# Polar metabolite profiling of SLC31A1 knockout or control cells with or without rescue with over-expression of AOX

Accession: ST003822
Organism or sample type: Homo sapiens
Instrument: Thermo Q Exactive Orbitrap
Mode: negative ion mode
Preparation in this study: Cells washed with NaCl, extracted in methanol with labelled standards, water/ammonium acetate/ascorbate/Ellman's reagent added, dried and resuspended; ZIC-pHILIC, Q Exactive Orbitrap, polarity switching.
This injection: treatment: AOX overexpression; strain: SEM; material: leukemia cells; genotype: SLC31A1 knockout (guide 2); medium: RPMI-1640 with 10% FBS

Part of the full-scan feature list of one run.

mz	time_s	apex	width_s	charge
351.038	459	1.5e5	5	-
87.045	459	1.5e5	18	-
467.085	459	9.7e4	8	-
405.048	459	9.1e4	5	-
420.087	459	8.6e4	17	-
336.076	459	7.9e4	5	-
200.986	459	7.6e4	8	-
391.089	460	6.9e5	28	-
376.051	460	3.0e5	11	-
494.084	460	7.0e4	14	-
448.079	460	7.0e4	11	-
80.965	461	1.1e6	46	-
425.094	461	3.2e5	21	-
86.025	461	2.8e5	27	-
295.068	461	2.8e5	15	1
283.067	461	2.3e5	22	-
333.084	461	1.7e5	36	-
327.048	461	1.5e5	9	-
266.999	461	1.5e5	12	-
353.009	461	1.4e5	15	1
84.009	461	1.1e5	20	-
402.992	461	1.1e5	8	-
405.085	461	1.1e5	11	-
387.058	461	9.5e4	29	-
229.959	461	8.2e4	15	-
125.002	461	8.2e4	6	-
370.063	461	7.8e4	5	-
247.995	461	7.7e4	8	-
161.046	461	7.3e4	9	-
157.051	461	7.0e4	8	-
328.014	461	6.9e4	6	-
350.018	461	6.9e4	8	-
389.074	462	5.8e5	24	-
223.046	462	3.0e5	20	-
98.025	462	2.5e5	55	-
287.053	462	2.4e5	15	1
179.056	462	1.7e5	27	-
204.052	462	1.5e5	15	-
153.031	462	1.2e5	26	-
205.036	462	1.1e5	6	-
248.078	462	9.9e4	15	-
146.018	462	9.2e4	11	-
250.065	462	8.4e4	6	-
349.015	463	2.1e5	13	-
372.079	463	1.4e5	16	-
163.016	464	4.9e5	16	-
111.020	464	2.4e5	21	-
380.065	464	2.2e5	6	-
365.073	464	1.6e5	30	-
392.093	464	1.4e5	24	-
216.052	464	7.5e4	6	-
305.024	465	1.5e5	9	-
249.062	465	6.4e5	15	-
174.013	465	5.3e5	28	-
350.976	465	2.6e5	3	-
162.966	465	1.5e5	8	-
258.023	465	1.5e5	9	-
292.056	465	1.3e5	7	-
231.032	465	1.0e5	7	-
267.072	467	2.3e5	13	-
247.063	467	1.5e5	10	-
397.063	467	1.1e5	13	-
535.054	467	9.7e4	10	-
366.073	468	6.1e5	9	-
291.053	468	9.9e5	8	-
71.014	468	7.2e5	9	-
83.014	468	3.9e5	9	-
353.054	468	3.5e5	11	-
163.044	468	2.1e5	7	-
459.100	468	2.1e5	16	-
373.063	468	2.0e5	15	-
365.084	468	1.4e5	6	-
447.077	468	1.4e5	18	-
347.062	468	1.2e5	12	-
399.097	468	1.1e5	4	-
129.092	468	1.1e5	7	-
370.064	468	1.0e5	6	-
381.068	468	8.9e4	12	-
345.068	468	8.7e4	7	-
395.045	468	8.5e4	13	-
383.084	468	8.0e4	6	-
222.981	468	7.0e4	6	-
446.991	469	6.0e5	9	1
515.035	469	5.2e5	6	1
201.052	470	8.2e5	10	-
167.021	470	3.2e5	10	-
189.004	470	3.1e5	37	-
365.014	470	2.5e5	9	1
290.057	470	2.4e5	9	-
352.058	470	1.2e5	10	-
230.067	470	1.2e5	7	-
426.097	470	1.1e5	10	-
378.014	470	7.8e4	4	-
489.088	471	1.1e5	7	-
211.002	471	5.4e5	15	-
133.014	471	4.5e5	28	-
213.982	471	4.2e5	55	-
377.073	471	3.4e5	11	-
418.996	471	3.4e5	7	1
371.030	471	2.9e5	7	-
369.086	471	2.8e5	9	-
354.069	471	2.4e5	10	-
356.056	471	2.3e5	22	-
441.089	471	2.1e5	21	-
394.009	471	2.1e5	7	-
293.069	471	1.6e5	7	-
277.944	471	1.5e5	4	-
353.018	471	1.4e5	4	-
325.059	471	1.0e5	6	-
248.047	471	9.7e4	9	-
397.009	471	9.3e4	3	-
229.997	471	9.2e4	6	-
294.083	471	9.1e4	4	-
489.054	471	8.9e4	4	-
383.028	471	7.9e4	4	-
185.009	473	1.3e6	13	-
219.051	473	1.2e6	16	-
263.058	473	1.1e6	7	1
71.014	473	1.1e6	4	-
196.055	473	7.6e5	15	-
487.040	473	5.8e5	6	1
351.056	473	2.5e5	9	-
220.984	473	1.9e5	13	-
359.084	473	1.5e5	7	-
362.081	473	1.2e5	4	-
357.069	473	1.2e5	12	-
331.088	473	9.7e4	4	-
339.075	474	1.6e6	12	1
341.019	474	1.4e6	7	1
249.042	474	4.5e5	9	-
197.808	474	3.2e5	7	-
353.037	474	2.2e5	16	-
413.095	474	1.7e5	6	-
395.085	474	1.5e5	4	-
247.027	474	1.4e5	4	-
260.050	474	1.3e5	4	-
405.087	474	1.2e5	4	-
297.047	474	1.2e5	6	-
326.073	474	9.7e4	3	-
313.024	475	1.2e6	9	1
295.013	475	2.9e5	9	-
320.999	476	1.2e6	12	-
321.047	476	9.3e5	21	-
226.013	476	8.1e5	24	-
155.000	476	7.3e5	12	-
162.971	476	5.7e5	7	-
338.078	476	4.0e5	10	-
323.009	476	3.7e5	10	1
361.078	476	3.5e5	14	-
459.046	476	3.0e5	7	1
403.556	476	2.4e5	7	-
335.061	476	2.3e5	9	-
391.001	476	2.2e5	7	1
431.051	476	2.2e5	4	-
237.062	476	1.8e5	4	-
387.057	476	1.5e5	4	-
323.027	476	1.4e5	4	-
229.959	476	1.3e5	4	-
228.010	477	4.2e5	8	-
192.989	477	2.2e5	7	-
343.035	477	1.9e5	10	-
250.029	477	1.6e5	4	1
372.079	477	1.4e5	3	-
84.009	477	1.4e5	6	-
316.991	479	6.4e5	9	-
189.041	479	4.2e5	15	-
343.053	479	3.1e5	10	-
88.988	479	3.0e5	10	-
273.073	479	2.3e5	4	-
352.071	479	1.9e5	6	-
341.074	479	1.9e5	6	-
377.035	479	1.7e5	28	-
322.994	479	1.6e5	12	-
258.985	479	1.6e5	4	-
322.002	479	1.5e5	10	-
441.034	479	1.5e5	4	-
292.087	479	1.4e5	4	-
276.073	479	1.3e5	4	-
276.988	479	1.2e5	4	-
277.146	479	1.2e5	4	-
391.066	479	1.1e5	16	-
315.057	480	2.0e5	7	-
145.005	480	1.4e6	10	-
210.983	480	7.2e5	16	-
112.986	480	5.1e5	46	-
158.993	480	4.6e5	7	-
163.081	480	3.6e5	6	-
193.024	480	3.5e5	6	-
487.095	480	1.4e5	4	-
248.078	480	1.4e5	3	-
437.072	480	1.4e5	9	-
277.038	480	1.3e5	4	-
145.002	482	8.6e5	6	-
144.994	482	3.9e5	10	-
305.016	482	3.5e5	9	-
366.056	482	1.6e5	9	-
392.037	482	1.6e5	10	-
325.999	482	1.4e5	4	-
297.023	482	1.3e5	4	-
405.029	483	1.3e5	12	-
86.001	483	3.9e5	9	-
72.993	483	3.3e5	30	-
364.058	483	3.3e5	6	-
216.994	483	3.2e5	7	-
228.000	483	1.9e5	4	-
273.042	483	1.8e5	4	-
469.030	483	1.7e5	13	-
298.025	483	1.5e5	4	-
289.057	483	1.5e5	6	-
393.068	483	1.4e5	7	1
276.987	483	1.4e5	4	-
391.033	485	1.2e6	10	-
214.997	485	7.2e5	13	-
149.046	485	6.6e5	10	-
345.028	485	4.9e5	7	1
285.025	485	4.0e5	13	-
229.977	485	3.8e5	11	-
319.049	485	3.8e5	9	-
390.036	485	3.5e5	9	-
379.033	485	2.7e5	7	-
395.064	485	2.6e5	7	-
371.047	485	2.3e5	10	-
323.080	485	2.3e5	7	-
374.082	485	2.1e5	17	-
322.048	485	2.0e5	20	-
351.094	485	1.9e5	21	-
375.999	485	1.8e5	18	-
296.015	485	1.8e5	7	-
325.042	485	1.6e5	12	-
286.029	485	1.6e5	4	-
321.083	485	1.6e5	12	-
348.057	485	1.4e5	18	-
333.027	485	1.3e5	3	-
277.944	485	1.3e5	4	-
365.054	486	1.3e6	13	-
154.015	486	1.0e6	37	-
362.041	486	8.9e5	12	-
317.033	486	7.8e5	15	1
83.014	486	5.8e5	13	-
288.041	486	5.1e5	14	-
133.014	486	4.6e5	24	-
299.022	486	3.0e5	9	-
228.009	486	2.7e5	3	-
379.069	486	2.5e5	12	-
334.058	486	2.4e5	7	-
292.068	486	2.3e5	24	-
222.992	486	2.2e5	6	-
351.075	486	2.2e5	11	-
312.066	486	1.7e5	4	-
229.987	486	1.7e5	4	-
365.073	486	1.6e5	10	-
350.056	486	1.6e5	4	-
247.027	486	1.5e5	4	-
325.079	486	1.4e5	4	-
439.074	486	1.4e5	4	-
359.044	486	1.4e5	4	-
294.055	486	1.4e5	4	-
477.070	486	1.3e5	4	-
497.025	486	1.3e5	10	-
344.030	486	1.1e5	10	-
235.046	488	8.6e5	14	-
140.983	488	7.8e5	14	-
160.025	488	7.6e5	16	-
165.020	488	4.9e5	42	-
313.019	488	2.7e5	9	-
316.037	488	2.1e5	17	-
196.055	488	1.9e5	8	-
358.040	488	1.3e5	12	-
459.099	488	1.1e5	4	-
435.059	488	1.0e5	3	-
323.043	489	5.1e5	20	-
333.063	489	1.0e5	6	-
331.029	489	3.2e5	15	-
174.013	489	2.6e5	26	-
363.075	489	2.0e5	3	-
381.050	489	2.0e5	20	-
259.985	489	1.8e5	5	-
309.083	489	1.7e5	6	-
407.063	489	1.3e5	5	-
251.042	489	1.0e5	5	-
373.079	490	8.7e5	22	-
88.040	491	1.0e6	27	-
145.063	491	8.1e5	6	-
100.040	491	3.5e5	39	-
351.038	491	3.0e5	18	-
320.063	491	1.7e5	17	-
262.057	491	1.7e5	11	-
387.058	491	1.4e5	5	-
515.089	491	1.3e5	27	-
546.959	491	1.2e5	9	1
241.218	491	1.1e5	5	-
275.014	491	9.7e4	5	-
586.994	491	9.2e4	5	-
322.084	491	9.1e4	10	-
413.094	491	8.9e4	6	-
432.084	491	8.4e4	5	-
302.052	492	1.0e5	8	-
174.041	492	1.3e6	27	-
139.985	492	1.1e6	15	-
234.062	492	3.0e5	27	-
367.089	492	1.8e5	6	-
199.025	492	1.4e5	15	-
350.055	492	1.3e5	9	-
469.084	492	1.2e5	5	-
330.021	492	9.0e4	14	-
250.065	492	7.4e4	5	-
273.061	492	6.9e4	5	-
164.989	494	2.7e5	26	-
349.040	494	2.3e5	15	-
162.041	494	2.3e5	14	-
172.025	494	1.9e5	17	-
96.977	494	1.7e5	6	-
134.046	494	1.6e5	8	-
350.042	494	1.5e5	8	-
258.985	494	1.2e5	5	-
283.045	494	1.2e5	5	-
280.984	494	1.2e5	5	-
315.073	494	7.7e4	5	-
378.998	494	7.0e4	18	-
368.073	494	7.0e4	5	-
305.052	495	1.2e6	14	-
135.025	495	6.8e5	12	-
327.058	495	4.0e5	14	-
179.020	495	3.9e5	27	-
253.057	495	3.6e5	17	1
248.973	495	2.7e5	3	-
110.025	495	2.3e5	30	-
291.052	495	1.3e5	12	-
213.041	495	1.3e5	14	-
506.981	495	1.1e5	5	-
236.050	495	1.1e5	5	-
242.177	495	1.1e5	5	-
431.064	495	1.0e5	11	-
393.048	495	8.5e4	5	-
303.050	495	8.0e4	8	-
434.066	495	7.6e4	5	-
246.059	495	7.3e4	5	-
378.050	495	7.1e4	8	-
246.034	495	7.0e4	5	-
409.043	495	6.8e4	5	-
363.094	496	2.2e5	32	-
169.014	497	1.5e6	18	-
151.004	497	8.6e5	12	-
183.030	497	1.6e5	8	-
145.028	497	1.3e5	9	-
421.080	497	1.1e5	5	-
495.080	497	8.6e4	14	-
144.968	498	8.0e5	20	-
324.066	498	3.9e5	18	-
134.989	498	3.2e5	14	-
120.999	498	2.8e5	31	-
93.035	498	2.2e5	15	-
166.015	498	2.0e5	29	-
153.031	498	1.7e5	18	-
183.000	498	1.7e5	27	-
118.030	498	1.7e5	12	-
162.970	498	1.5e5	11	-
230.986	498	1.2e5	8	-
280.983	498	1.1e5	6	-
150.002	498	1.1e5	12	-
305.033	498	9.7e4	8	-
430.068	498	9.7e4	8	-
403.070	498	8.3e4	8	-
297.048	498	8.1e4	9	-
349.022	498	8.1e4	8	-
350.976	498	8.0e4	5	-
535.112	498	7.6e4	5	-
303.073	498	7.5e4	5	-
344.980	498	7.2e4	5	-
290.088	498	7.2e4	9	-
201.052	500	3.2e5	20	-
264.073	500	2.9e5	21	1
155.035	500	2.9e5	24	-
307.032	500	2.0e5	11	-
267.072	500	1.9e5	15	-
593.101	500	1.7e5	17	1
249.042	500	1.6e5	8	-
334.058	500	1.5e5	6	-
375.075	500	1.4e5	9	-
144.002	500	1.3e5	15	-
409.080	500	1.1e5	6	-
112.004	500	1.0e5	12	-
321.028	500	1.0e5	9	-
361.041	500	1.0e5	15	-
239.004	500	9.9e4	11	-
465.070	500	9.2e4	3	-
277.038	500	8.2e4	5	-
230.067	500	8.1e4	5	-
263.089	500	8.1e4	14	-
317.016	500	7.6e4	5	-
429.090	500	7.5e4	22	-
353.037	500	7.3e4	9	-
148.994	501	4.7e5	42	-
135.037	501	3.9e5	9	-
123.009	501	2.6e5	34	-
173.046	501	1.6e5	11	-
301.057	501	9.1e4	5	-
274.000	501	9.0e4	14	-
361.059	501	7.8e4	5	-
237.062	503	9.3e5	30	1
